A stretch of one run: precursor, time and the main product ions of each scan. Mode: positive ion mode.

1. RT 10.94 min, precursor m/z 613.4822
613.4786=100,
611.3896=32,
611.8925=13,
226.9527=10,
610.0775=8,
610.4234=7,
216.9246=6,
90.9762=5,
87.0454=4,
270.9762=3,
588.8870=3

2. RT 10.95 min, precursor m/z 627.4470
625.4777=100,
226.9539=96,
389.2530=76,
505.3354=76,
158.9645=74,
186.1254=73,
117.0936=71,
621.4218=65,
447.2883=57,
625.4092=57,
313.1998=56,
563.3764=56,
624.0353=49,
409.2730=47,
380.2482=42,
355.0735=40,
216.9238=37,
380.7478=37

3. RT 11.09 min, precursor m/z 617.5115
617.5118=100,
615.4974=58,
615.4130=11,
540.0020=10,
226.9525=9,
615.5831=9,
558.0129=8,
477.9827=6,
573.3577=6,
158.9649=6,
216.9218=6,
614.4435=5,
175.0357=4

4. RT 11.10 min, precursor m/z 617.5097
617.5110=100,
615.4952=50,
540.0079=15,
615.5759=10,
615.4308=10,
477.9997=7,
218.9193=7,
158.9634=6,
475.9946=6,
216.9196=5,
614.4871=5,
614.4364=5,
393.9688=5,
175.0357=4,
539.9587=3

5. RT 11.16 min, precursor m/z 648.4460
648.4453=100,
646.4290=8,
158.9626=8,
409.2661=7,
646.9345=6,
226.9512=6,
117.0916=5,
621.4175=5,
505.3279=5,
243.9402=5,
164.9232=4,
438.2874=4,
380.7563=4,
389.2491=4,
107.9678=3

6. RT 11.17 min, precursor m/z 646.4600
158.9648=100,
563.3843=81,
175.1366=79,
447.2922=79,
164.9203=68,
313.1977=66,
157.1061=59,
643.4048=58,
505.3364=58,
467.8183=56,
380.2440=55,
389.2537=51,
409.2688=50,
621.4179=48,
226.9530=47,
632.4287=44,
331.2101=42,
308.9009=42

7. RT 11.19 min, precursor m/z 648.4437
648.4442=100,
226.9523=5,
117.0909=5,
646.4231=4,
447.2964=4,
621.4248=4,
646.9326=4,
496.3300=3,
380.2506=3,
389.2506=3,
505.3364=3,
525.3486=3,
175.1319=2,
564.3794=2,
158.9636=2,
448.2957=2,
438.7885=2,
216.9278=2

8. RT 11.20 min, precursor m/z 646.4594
505.3349=100,
389.2500=98,
438.2878=97,
409.2684=84,
621.4208=75,
447.2990=73,
226.9491=73,
313.2011=69,
186.1245=64,
90.9777=63,
158.9671=58,
233.1761=58,
467.3131=57,
400.2609=54,
563.3695=52,
157.1038=50,
175.1323=49,
216.9232=46

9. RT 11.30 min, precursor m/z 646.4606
447.2943=100,
621.4208=93,
505.3340=79,
563.3797=72,
389.2544=62,
438.2912=60,
409.2696=59,
351.2312=50,
496.3336=47,
467.3154=47,
117.0894=40,
175.1343=38,
331.2133=37,
409.7748=36,
380.2525=36,
186.1250=35,
467.8133=34,
157.1225=32

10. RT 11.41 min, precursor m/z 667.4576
667.4538=100,
226.9514=52,
158.9638=28,
90.9778=14,
87.0433=13,
648.1110=12,
648.4361=11,
230.9873=10,
447.2933=9,
117.0915=7,
648.7715=6,
438.7952=6

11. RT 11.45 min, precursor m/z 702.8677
226.9513=100,
158.9647=23,
362.9233=14,
699.4561=7,
430.9119=6,
294.9445=6,
230.9811=4,
90.9776=4,
699.9640=4

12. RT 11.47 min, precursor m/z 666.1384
226.9517=100,
158.9651=45,
409.2703=23,
90.9769=21,
175.1311=20,
447.2916=18,
621.4280=17,
663.4557=16,
505.3367=14,
117.0936=14,
87.0433=13,
438.2917=13,
380.2500=12,
294.9447=12,
496.3402=12,
331.1989=11,
458.3148=10,
215.1433=10

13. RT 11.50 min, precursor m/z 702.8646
226.9525=100,
158.9648=26,
294.9405=15,
90.9753=13,
362.9230=7,
699.9576=7,
699.4854=7,
227.9555=6,
430.9145=6,
700.4574=6

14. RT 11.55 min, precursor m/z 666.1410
226.9521=100,
563.3762=49,
380.2494=48,
467.3133=44,
447.2960=44,
389.2517=40,
495.2686=35,
117.0921=33,
158.9647=32,
175.1333=30,
438.2907=29,
621.4190=27,
505.3401=26,
186.1246=26,
90.9768=24,
409.2694=24,
663.4250=22,
429.2878=20

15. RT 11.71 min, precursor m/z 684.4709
226.9516=100,
87.0444=86,
203.1288=45,
158.9645=44,
90.9761=44,
243.9398=33,
671.1285=30

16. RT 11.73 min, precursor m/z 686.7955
686.8013=100,
667.4533=14,
667.7860=9,
226.9533=8,
87.0441=7,
417.2506=6,
668.1296=6,
679.4559=6,
559.5132=5,
261.1719=5,
409.2736=5,
158.9644=5,
684.4476=5,
670.7822=5,
671.1243=4,
90.9765=4,
243.9408=4,
505.3350=4

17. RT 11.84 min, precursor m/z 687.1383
687.1390=100,
438.2886=5,
87.0443=4,
380.2424=4,
496.3293=4,
175.1333=4,
447.2935=3,
226.9551=3,
685.4510=3,
563.3801=3,
467.8132=3,
679.4616=3,
389.2572=3,
351.2309=2,
505.3359=2,
438.7921=2,
467.3078=2,
117.0895=2

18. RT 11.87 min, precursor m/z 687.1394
687.1383=100,
438.2898=5,
117.0902=4,
409.2647=4,
447.2890=3,
621.4187=3,
505.3390=3,
679.4579=3,
685.4366=2,
226.9518=2,
496.3271=2,
563.3741=2,
389.2519=2,
467.8179=2,
525.3517=2,
157.1030=2,
380.2499=2,
467.3089=2

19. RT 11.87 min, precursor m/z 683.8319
438.2889=100,
679.4628=87,
226.9506=65,
117.0912=64,
447.2952=63,
175.1316=63,
467.3104=63,
525.3588=56,
186.1246=55,
505.3322=52,
389.2501=50,
621.4209=48,
496.3258=45,
438.7901=41,
563.3796=39,
409.2683=38,
331.2109=37,
409.7734=34

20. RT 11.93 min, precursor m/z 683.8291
389.2520=100,
467.3078=86,
563.3804=79,
621.4164=74,
447.2938=70,
438.2888=68,
505.3329=63,
496.3326=62,
409.2661=62,
175.1334=60,
679.4506=56,
117.0897=48,
313.2012=47,
158.9651=46,
157.1209=45,
438.7962=44,
380.2477=43,
467.8109=42

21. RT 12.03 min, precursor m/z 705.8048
705.8059=100,
226.9521=98,
158.9635=20,
687.1448=19,
87.0438=17,
686.8025=13,
362.9259=10,
687.4806=9,
90.9760=8,
298.9715=5,
227.9558=5,
216.9239=4,
200.9472=4

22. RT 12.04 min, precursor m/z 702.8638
226.9524=100,
158.9638=30,
87.0446=18,
699.4548=12,
90.9754=10,
362.9300=9,
699.9539=8,
203.1271=7,
430.9210=7,
294.9309=6,
261.1691=5

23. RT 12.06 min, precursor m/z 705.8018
705.8036=100,
226.9534=88,
686.8014=23,
687.1395=20,
362.9284=15,
687.4706=13,
87.0440=12,
158.9645=12,
90.9753=8,
294.9398=8,
203.1265=7,
690.1339=6,
200.9527=5,
200.1173=5

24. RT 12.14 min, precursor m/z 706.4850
706.4863=100,
226.9521=31,
687.4633=8,
409.2679=7,
158.9664=7,
686.8088=7,
117.0910=7,
690.1345=7,
342.2227=5,
90.9768=5,
467.2997=5,
505.3370=5,
687.1363=5,
563.3665=5,
390.8575=5,
525.3577=5,
690.8029=5,
430.8549=5

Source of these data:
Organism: Mus musculus
MS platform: maXis
Study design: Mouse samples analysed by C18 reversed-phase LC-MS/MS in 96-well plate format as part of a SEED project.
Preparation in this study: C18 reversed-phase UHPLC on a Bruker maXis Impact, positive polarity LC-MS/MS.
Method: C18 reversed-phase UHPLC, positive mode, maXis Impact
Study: SEED - select analysis files
Accession: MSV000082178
